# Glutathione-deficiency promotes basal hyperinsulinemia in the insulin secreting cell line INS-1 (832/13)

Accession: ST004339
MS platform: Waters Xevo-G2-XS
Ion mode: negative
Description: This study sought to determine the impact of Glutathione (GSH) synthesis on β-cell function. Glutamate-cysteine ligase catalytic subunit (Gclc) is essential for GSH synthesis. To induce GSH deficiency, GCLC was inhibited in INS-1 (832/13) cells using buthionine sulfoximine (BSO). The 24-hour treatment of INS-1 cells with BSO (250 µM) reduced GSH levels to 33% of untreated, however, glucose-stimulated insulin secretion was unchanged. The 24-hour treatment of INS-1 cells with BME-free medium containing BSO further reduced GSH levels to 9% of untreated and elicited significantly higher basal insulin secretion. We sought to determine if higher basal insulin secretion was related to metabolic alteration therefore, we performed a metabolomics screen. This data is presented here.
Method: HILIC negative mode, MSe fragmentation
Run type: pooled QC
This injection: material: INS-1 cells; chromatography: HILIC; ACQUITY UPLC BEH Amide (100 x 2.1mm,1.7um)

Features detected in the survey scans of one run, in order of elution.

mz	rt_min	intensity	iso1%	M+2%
543.141	7.91	8.1e3	-	-
525.949	7.91	4.8e3	-	-
390.114	7.91	4.4e3	-	-
812.037	7.93	4.7e4	13	-
400.953	7.93	3.8e4	-	-
812.372	7.93	3.2e4	-	-
812.703	7.93	1.4e4	-	-
383.928	7.93	6.5e3	-	-
398.935	7.93	5.0e3	-	-
585.962	7.93	3.6e3	-	-
148.963	7.93	2.8e3	-	-
343.056	7.93	2.7e3	-	-
158.924	7.95	7.1e4	-	-
372.959	7.95	6.8e4	-	-
520.999	7.95	5.4e4	-	-
606.074	7.95	2.5e4	22	-
520.012	7.95	1.6e4	-	-
355.933	7.95	1.2e4	-	-
218.945	7.95	1.1e4	-	-
441.032	7.95	1.1e4	-	-
296.871	7.95	6.3e3	-	-
562.949	7.95	6.2e3	-	-
388.050	7.95	5.8e3	-	-
579.026	7.95	5.6e3	-	-
502.003	7.95	3.3e3	-	-
297.045	7.95	2.8e3	-	-
534.567	7.96	3.6e4	-	-
373.945	7.96	3.1e4	-	-
518.982	7.96	2.8e4	-	-
772.166	7.96	2.8e4	-	-
96.967	7.96	1.4e4	-	-
248.973	7.96	1.0e4	-	-
318.048	7.96	6.9e3	-	-
433.116	7.96	4.5e3	-	-
554.125	7.96	4.3e3	-	-
715.112	7.98	6.4e4	-	-
621.165	7.98	4.1e4	15	-
633.128	7.98	3.4e4	-	-
548.113	7.98	2.8e4	22	-
667.064	7.98	1.4e4	-	-
